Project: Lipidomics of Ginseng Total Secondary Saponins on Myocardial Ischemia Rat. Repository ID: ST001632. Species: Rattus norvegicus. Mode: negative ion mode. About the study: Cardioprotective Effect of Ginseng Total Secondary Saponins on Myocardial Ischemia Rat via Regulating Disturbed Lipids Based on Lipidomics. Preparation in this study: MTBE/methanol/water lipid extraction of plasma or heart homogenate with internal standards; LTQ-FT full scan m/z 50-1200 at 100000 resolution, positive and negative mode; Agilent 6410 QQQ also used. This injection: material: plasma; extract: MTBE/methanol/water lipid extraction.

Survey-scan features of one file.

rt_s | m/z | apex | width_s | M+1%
1187 | 804.564 | 1.1e3 | 7 | -
1191 | 717.477 | 2.1e3 | 26 | -
1191 | 793.535 | 1.1e3 | 8 | -
1192 | 894.548 | 2.2e3 | 23 | -
1196 | 792.533 | 2.8e3 | 16 | -
1198 | 747.566 | 2.3e3 | 14 | -
1200 | 792.496 | 1.0e3 | 11 | -
1204 | 904.576 | 2.8e3 | 20 | -
1205 | 851.565 | 2.0e3 | 13 | -
1205 | 713.455 | 1.6e3 | 8 | -
1208 | 791.490 | 2.8e3 | 19 | -
1208 | 844.565 | 1.5e3 | 21 | -
1210 | 829.581 | 1.4e3 | 7 | -
1213 | 966.663 | 2.1e3 | 7 | -
1214 | 610.419 | 2.0e3 | 30 | -
1215 | 855.581 | 2.0e3 | 55 | -
1215 | 628.413 | 1.6e3 | 7 | -
1215 | 678.501 | 1.4e3 | 11 | -
1216 | 851.564 | 1.9e3 | 13 | -
1216 | 870.549 | 1.8e3 | 16 | -
1217 | 941.640 | 2.3e3 | 37 | -
1219 | 713.459 | 1.4e3 | 16 | -
1220 | 804.566 | 1.9e3 | 8 | -
1225 | 844.565 | 1.7e3 | 20 | -
1227 | 610.419 | 1.1e3 | 5 | -
1227 | 836.568 | 1.1e3 | 4 | -
1231 | 747.567 | 2.0e3 | 20 | -
1234 | 966.664 | 2.2e3 | 12 | -
1234 | 805.410 | 1.7e3 | 11 | -
1237 | 717.479 | 2.5e3 | 19 | -
1237 | 851.565 | 1.8e3 | 48 | -
1237 | 870.547 | 1.4e3 | 10 | -
1238 | 678.501 | 1.9e3 | 21 | -
1240 | 725.509 | 2.8e3 | 23 | -
1240 | 898.581 | 2.3e3 | 14 | -
1244 | 790.581 | 1.6e3 | 21 | -
1245 | 820.565 | 1.8e3 | 28 | -
1246 | 879.596 | 1.7e3 | 10 | -
1249 | 859.693 | 1.9e3 | 12 | -
1249 | 747.566 | 1.9e3 | 13 | -
1250 | 894.549 | 2.2e3 | 23 | -
1251 | 941.640 | 2.1e3 | 12 | -
1251 | 966.665 | 1.5e3 | 5 | -
1252 | 828.580 | 1.7e3 | 15 | -
1252 | 791.492 | 1.6e3 | 14 | -
1252 | 713.455 | 9.8e2 | 19 | -
1255 | 870.549 | 2.8e3 | 13 | -
1255 | 804.565 | 1.2e3 | 11 | -
1260 | 898.581 | 1.7e3 | 13 | -
1260 | 819.551 | 1.4e3 | 8 | -
1262 | 884.521 | 1.3e3 | 13 | -
1263 | 413.279 | 1.8e3 | 35 | -
1265 | 601.394 | 2.7e3 | 59 | -
1267 | 966.664 | 1.3e3 | 5 | -
1273 | 805.412 | 2.1e3 | 12 | -
1274 | 830.563 | 2.2e3 | 46 | -
1275 | 713.542 | 6.6e2 | 11 | -
1276 | 828.581 | 1.5e3 | 5 | -
1277 | 819.552 | 1.6e3 | 8 | -
1278 | 804.565 | 1.2e3 | 8 | -
1279 | 941.640 | 2.3e3 | 17 | -
1279 | 740.475 | 1.2e3 | 15 | -
1281 | 855.581 | 2.1e3 | 21 | -
1281 | 898.579 | 1.1e3 | 7 | -
1282 | 713.459 | 1.8e3 | 16 | -
1285 | 413.279 | 1.4e3 | 7 | -
1286 | 747.567 | 2.5e3 | 13 | -
1286 | 713.454 | 1.5e3 | 22 | -
1290 | 859.692 | 1.6e3 | 36 | -
1292 | 966.663 | 1.6e3 | 35 | -
1293 | 828.581 | 1.0e3 | 13 | -
1296 | 836.567 | 1.6e3 | 19 | -
1297 | 610.419 | 1.6e3 | 46 | -
1301 | 870.549 | 1.5e3 | 37 | -
1310 | 855.581 | 1.7e3 | 13 | -
1311 | 791.491 | 1.8e3 | 10 | -
1313 | 844.564 | 1.8e3 | 4 | -
1316 | 736.482 | 1.4e3 | 7 | -
1317 | 894.549 | 2.3e3 | 12 | -
1317 | 830.562 | 2.2e3 | 12 | -
1321 | 941.640 | 2.4e3 | 12 | -
1321 | 678.502 | 1.9e3 | 13 | -
1322 | 879.596 | 1.8e3 | 15 | -
1323 | 725.510 | 2.3e3 | 36 | -
1326 | 905.580 | 1.6e3 | 26 | -
1326 | 870.550 | 1.6e3 | 15 | -
1327 | 844.565 | 1.3e3 | 23 | -
1328 | 816.533 | 1.3e3 | 9 | -
1331 | 855.583 | 2.6e3 | 22 | -
1338 | 870.549 | 1.6e3 | 8 | -
1344 | 747.566 | 2.1e3 | 49 | -
1345 | 418.293 | 1.1e3 | 9 | -
1347 | 922.585 | 1.1e3 | 5 | -
1351 | 713.457 | 2.0e3 | 12 | -
1352 | 713.439 | 1.1e3 | 30 | -
1354 | 678.502 | 1.7e3 | 34 | -
1357 | 966.663 | 1.8e3 | 32 | -
1358 | 851.565 | 2.3e3 | 8 | -
1358 | 792.533 | 1.5e3 | 9 | -
1358 | 740.473 | 1.1e3 | 17 | -
1360 | 870.549 | 2.1e3 | 16 | -
1362 | 610.419 | 2.0e3 | 13 | -
1364 | 805.410 | 2.8e3 | 19 | -
1364 | 894.548 | 2.4e3 | 16 | -
1364 | 791.491 | 2.2e3 | 5 | -
1366 | 713.456 | 1.6e3 | 16 | -
1370 | 413.279 | 1.8e3 | 32 | -
1371 | 879.596 | 1.4e3 | 26 | -
1372 | 941.640 | 1.6e3 | 12 | -
1375 | 725.510 | 2.8e3 | 10 | -
1375 | 820.565 | 1.4e3 | 11 | -
1378 | 855.582 | 2.3e3 | 15 | -
1379 | 717.478 | 1.6e3 | 4 | -
1381 | 713.458 | 1.4e3 | 10 | -
1381 | 790.583 | 1.1e3 | 13 | -
1387 | 941.639 | 1.4e3 | 7 | -
1391 | 836.567 | 1.3e3 | 10 | -
1391 | 610.420 | 1.2e3 | 21 | -
1398 | 713.458 | 1.4e3 | 16 | -
1402 | 941.640 | 2.2e3 | 27 | -
1403 | 791.491 | 2.0e3 | 27 | -
1403 | 601.394 | 1.9e3 | 17 | -
1403 | 966.663 | 1.6e3 | 10 | -
1405 | 898.581 | 1.6e3 | 11 | -
1405 | 859.693 | 1.4e3 | 5 | -
1406 | 736.481 | 1.3e3 | 9 | -
1407 | 829.581 | 1.1e3 | 8 | -
1414 | 844.565 | 1.0e3 | 5 | -
1415 | 859.693 | 2.0e3 | 7 | -
1415 | 601.394 | 1.9e3 | 5 | -
1416 | 820.566 | 1.4e3 | 14 | -
1418 | 966.664 | 1.8e3 | 10 | -
1431 | 713.450 | 1.3e3 | 10 | -
1431 | 713.438 | 9.3e2 | 9 | -
1433 | 736.480 | 1.6e3 | 10 | -
